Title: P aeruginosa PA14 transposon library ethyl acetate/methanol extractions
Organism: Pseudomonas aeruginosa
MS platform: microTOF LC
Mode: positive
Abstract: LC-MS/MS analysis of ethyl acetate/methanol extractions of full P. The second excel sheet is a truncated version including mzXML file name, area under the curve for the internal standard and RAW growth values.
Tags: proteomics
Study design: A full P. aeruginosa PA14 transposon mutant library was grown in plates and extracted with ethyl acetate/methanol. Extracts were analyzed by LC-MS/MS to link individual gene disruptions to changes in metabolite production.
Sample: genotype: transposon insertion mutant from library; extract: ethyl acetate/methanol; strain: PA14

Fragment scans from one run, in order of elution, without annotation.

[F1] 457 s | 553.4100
551.6292; 26
550.6314; 35
314.1805; 14
313.1828; 100
298.3531; 10
263.1981; 12

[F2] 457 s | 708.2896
671.2169; 8
670.2440; 16
669.2332; 39
668.2398; 35
667.2368; 100
653.1984; 10
652.2047; 12
651.2105; 24
613.1520; 7
461.0552; 7
433.1207; 12
333.0621; 13
315.0591; 10
299.0256; 11

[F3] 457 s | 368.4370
312.3251; 100
296.2467; 34
248.9657; 65
85.1029; 53
67.0563; 45

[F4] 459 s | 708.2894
685.2478; 27
669.2305; 100
668.2323; 54
667.2368; 99
651.2017; 18
611.1586; 14
515.2068; 13
477.1771; 15
408.2684; 12
343.0403; 11
299.0274; 16
279.1136; 11
255.0368; 12
201.1110; 11

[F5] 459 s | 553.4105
551.6266; 39
551.3668; 7
550.6269; 100
550.4853; 9
482.4102; 7
313.1853; 34
299.3433; 9
298.3402; 23
296.3347; 6

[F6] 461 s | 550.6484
483.2408; 28
465.2661; 35
435.3646; 31
313.1695; 31
298.3487; 100
296.3578; 47
109.1059; 51
85.1033; 32

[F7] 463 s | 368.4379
226.2666; 100

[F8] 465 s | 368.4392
324.3430; 87
83.0865; 100

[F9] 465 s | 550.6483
546.4986; 39
526.3780; 32
508.4153; 41
329.1064; 29
321.1596; 30
313.1910; 39
298.3430; 100
296.3288; 36
211.1491; 32
177.1576; 35

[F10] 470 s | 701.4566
497.2828; 84
260.1732; 97
242.1848; 100
164.0076; 59

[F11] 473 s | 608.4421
606.4720; 71
605.4022; 97
567.4467; 79
348.0421; 100
335.0497; 65
171.1446; 65

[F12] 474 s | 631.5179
587.4431; 25
586.4417; 41
531.3771; 9
530.3800; 94
476.3131; 9
475.3159; 11
474.3087; 100
420.2574; 9
419.2630; 7
418.2476; 24
362.1841; 10
307.1353; 6
286.1660; 9
282.1566; 6

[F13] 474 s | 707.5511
704.4611; 5
586.4335; 21
531.3878; 7
530.3774; 21
497.2979; 8
475.3018; 5
474.3084; 16
419.2744; 7
418.2496; 8
417.2705; 6
249.1383; 6
247.1603; 6
123.1021; 16
122.0975; 100

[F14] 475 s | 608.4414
531.3923; 100
497.2681; 78
476.3155; 70
392.0139; 96
333.2080; 96
124.0878; 93

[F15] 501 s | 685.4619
683.5312; 95
665.4797; 95
647.3535; 95
328.8946; 100
199.1463; 95

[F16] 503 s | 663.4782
608.3859; 9
607.3929; 20
552.3362; 35
551.3292; 71
497.2881; 6
496.2762; 42
495.2704; 100
440.2105; 15
439.2049; 41
384.1449; 17
383.1435; 24
327.0827; 14
307.1118; 6
147.1132; 6

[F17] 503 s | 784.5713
607.4020; 6
551.3309; 6
124.0921; 12
123.0986; 11
122.0987; 100

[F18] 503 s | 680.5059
664.4944; 9
663.4549; 24
608.4004; 35
607.3931; 51
552.3474; 27
551.3218; 100
497.2758; 9
496.2717; 38
495.2689; 80
440.2132; 22
439.2041; 52
327.1057; 7
181.0569; 8
147.1132; 10

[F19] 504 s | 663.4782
608.3896; 12
607.3888; 27
552.3287; 16
551.3260; 56
497.2753; 5
496.2656; 19
495.2639; 100
440.2051; 12
439.2040; 42
384.1461; 4
383.1397; 28
327.0779; 7
307.1075; 5

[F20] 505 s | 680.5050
663.4536; 36
609.4050; 15
608.3925; 25
607.3901; 85
552.3335; 22
551.3292; 64
526.2326; 12
497.2535; 22
496.2721; 42
495.2625; 100
440.2033; 17
439.1953; 65
383.1417; 26
369.1246; 12

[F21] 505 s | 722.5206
703.4272; 7
686.4378; 9
685.4383; 100
674.4691; 5
663.4337; 7
614.2489; 4
608.4036; 8
607.3842; 22
551.3188; 33
496.2686; 19
495.2569; 28
440.2096; 5
439.2104; 8

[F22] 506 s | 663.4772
608.3888; 8
607.3925; 29
552.3328; 28
551.3263; 64
497.2684; 10
496.2716; 31
495.2665; 100
441.2129; 4
440.2103; 11
439.2042; 64
384.1435; 10
383.1410; 50
327.0800; 10
307.1132; 6

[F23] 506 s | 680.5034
664.4544; 15
663.4485; 23
609.3994; 9
608.3994; 30
607.3895; 64
553.3317; 8
552.3294; 29
551.3289; 76
497.2648; 10
496.2697; 54
495.2650; 100
440.2116; 9
439.2033; 69
383.1298; 22

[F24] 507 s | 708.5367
664.4500; 24
663.4607; 41
625.3884; 8
608.3967; 28
607.3887; 74
551.3295; 79
496.2710; 26
495.2637; 100
440.2076; 17
439.2007; 35
383.1374; 31
363.1680; 11
251.0526; 9
242.1546; 15

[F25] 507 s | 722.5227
686.4426; 12
685.8925; 5
685.4371; 100
607.3879; 11
551.3319; 16
495.2587; 12
439.2030; 11

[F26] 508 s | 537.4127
146.0175; 100

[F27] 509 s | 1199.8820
686.4418; 6
685.4408; 14
539.3964; 7
538.4012; 29
537.3989; 100

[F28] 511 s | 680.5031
664.4668; 5
663.4569; 16
608.3926; 22
607.3897; 63
553.3429; 6
552.3298; 30
551.3252; 80
497.2778; 6
496.2701; 22
495.2637; 100
440.1996; 15
439.2045; 59
383.1414; 16

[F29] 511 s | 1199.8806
686.4412; 7
685.4376; 16
539.3973; 8
538.4003; 31
537.3968; 100

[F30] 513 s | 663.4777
608.3923; 10
607.3913; 25
553.3330; 6
552.3342; 19
551.3282; 70
497.2723; 5
496.2672; 29
495.2672; 100
440.2075; 16
439.2036; 63
384.1469; 9
383.1418; 37
327.0822; 6
